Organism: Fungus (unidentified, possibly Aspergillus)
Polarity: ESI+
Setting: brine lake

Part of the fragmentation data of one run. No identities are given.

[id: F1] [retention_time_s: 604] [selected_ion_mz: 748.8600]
#m/e;RA
389.2516;51
447.2942;73
505.3360;77
563.3784;100
564.3812;36
621.4204;93
677.4465;40
679.4622;90
735.4887;39
737.5043;90

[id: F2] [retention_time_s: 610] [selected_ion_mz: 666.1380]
#m/e;RA
380.2468;52
389.2519;58
409.2674;82
438.2890;71
447.2940;100
467.3097;83
496.3310;43
505.3356;78
563.3784;55
621.4198;65

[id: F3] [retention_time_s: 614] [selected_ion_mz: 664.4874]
#m/e;RA
389.2520;47
409.2679;61
438.2883;67
447.2935;72
467.3098;49
496.3297;44
505.3356;59
563.3779;47
621.4197;56
660.5125;100

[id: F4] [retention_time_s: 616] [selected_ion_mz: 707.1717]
#m/e;RA
281.0513;2
341.0189;2
355.0704;6
356.0708;5
357.0686;4
371.1019;2
429.0897;2
430.0913;2
703.5342;3
707.1718;100

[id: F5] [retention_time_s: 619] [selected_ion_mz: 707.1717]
#m/e;RA
281.0518;3
294.9397;2
342.0182;2
355.0702;7
356.0713;6
357.0680;4
371.1018;3
430.0890;3
703.5341;5
707.1710;100

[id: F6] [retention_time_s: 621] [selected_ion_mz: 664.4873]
#m/e;RA
380.2471;54
389.2518;63
409.2675;88
438.2891;74
447.2938;100
467.3096;72
496.3308;52
505.3361;67
563.3780;62
621.4199;63

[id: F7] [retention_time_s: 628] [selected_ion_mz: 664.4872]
#m/e;RA
380.2466;63
389.2518;70
409.2676;86
438.2889;92
447.2942;100
467.3096;69
496.3304;55
505.3358;68
563.3780;65
621.4197;61

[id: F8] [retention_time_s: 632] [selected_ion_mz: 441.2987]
#m/e;RA
287.0559;3
315.1569;17
388.1740;4
424.2637;3
437.3973;10
438.4064;3
439.2957;10
439.3430;6
439.3821;3
441.2990;100

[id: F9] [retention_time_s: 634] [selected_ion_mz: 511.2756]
#m/e;RA
470.2487;100
471.2520;30
472.2477;39
488.2595;34
489.2627;12
490.2586;13
498.2547;14
507.3303;17
509.4560;13
511.2757;14

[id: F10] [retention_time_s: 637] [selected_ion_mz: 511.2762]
#m/e;RA
470.2491;100
471.2518;39
472.2482;40
488.2596;29
489.2635;13
498.2559;14
507.3304;40
508.3353;18
508.5815;13
509.4551;33

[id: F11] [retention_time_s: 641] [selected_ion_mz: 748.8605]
#m/e;RA
389.2516;47
438.2870;50
447.2949;68
467.3100;48
505.3357;73
563.3779;100
621.4191;99
679.4625;85
680.4651;45
737.5042;86

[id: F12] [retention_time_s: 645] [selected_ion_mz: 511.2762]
#m/e;RA
470.2492;100
471.2524;32
472.2477;34
473.2507;8
488.2596;28
489.2625;9
490.2578;9
498.2549;14
507.3298;10
511.2768;12

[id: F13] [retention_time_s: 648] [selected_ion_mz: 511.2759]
#m/e;RA
470.2490;100
471.2519;38
472.2480;42
488.2590;34
490.2573;15
498.2551;19
507.3303;31
508.3340;14
509.4565;12
511.2753;15

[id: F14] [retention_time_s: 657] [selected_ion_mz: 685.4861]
#m/e;RA
389.2516;57
409.2675;86
429.0898;86
438.2874;75
447.2947;100
467.3107;89
496.3307;64
621.4200;57
679.4639;65
683.4365;65

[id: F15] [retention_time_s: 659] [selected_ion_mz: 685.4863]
#m/e;RA
380.2468;57
389.2512;58
409.2681;77
429.0895;92
438.2892;94
447.2943;100
467.3096;91
496.3301;70
505.3354;69
679.4634;86

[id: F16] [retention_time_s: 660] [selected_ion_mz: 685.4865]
#m/e;RA
389.2520;54
409.2675;95
429.0894;49
438.2887;100
447.2942;72
467.3091;91
496.3311;57
505.3358;50
621.4205;57
679.4628;54

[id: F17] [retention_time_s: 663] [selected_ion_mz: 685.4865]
#m/e;RA
380.2475;50
389.2519;54
409.2675;82
438.2890;100
447.2943;78
467.3102;91
496.3308;61
505.3362;55
621.4208;53
679.4623;72

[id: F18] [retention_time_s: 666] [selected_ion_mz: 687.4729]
#m/e;RA
380.2471;5
409.2678;6
438.2893;6
447.2938;6
467.3104;6
496.3311;5
505.3364;5
621.4208;5
679.4625;7
687.4728;100

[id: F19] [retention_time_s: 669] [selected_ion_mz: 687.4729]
#m/e;RA
380.2467;5
409.2678;7
438.2887;7
447.2941;7
467.3099;7
496.3304;5
563.3784;5
621.4207;5
679.4629;5
687.4729;100

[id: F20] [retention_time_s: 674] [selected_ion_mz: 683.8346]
#m/e;RA
380.2464;60
389.2516;66
409.2681;84
438.2888;74
447.2935;100
467.3093;74
505.3352;82
563.3784;76
621.4203;67
679.4628;81

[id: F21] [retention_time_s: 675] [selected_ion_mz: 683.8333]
#m/e;RA
273.1872;49
389.2520;61
409.2675;64
438.2890;48
447.2938;100
467.3091;60
505.3357;66
563.3773;64
621.4199;51
679.4630;72

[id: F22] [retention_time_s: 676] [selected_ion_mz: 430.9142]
#m/e;RA
294.9395;24
309.2794;63
310.2830;13
311.2943;100
312.2980;34
313.3018;5
427.3423;7
428.3726;9
429.3187;61
429.3753;8

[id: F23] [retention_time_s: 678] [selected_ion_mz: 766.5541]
#m/e;RA
294.9394;51
362.9261;39
389.2513;63
447.2932;65
505.3354;79
563.3755;82
621.4196;74
622.4229;34
679.4609;89
737.5041;100
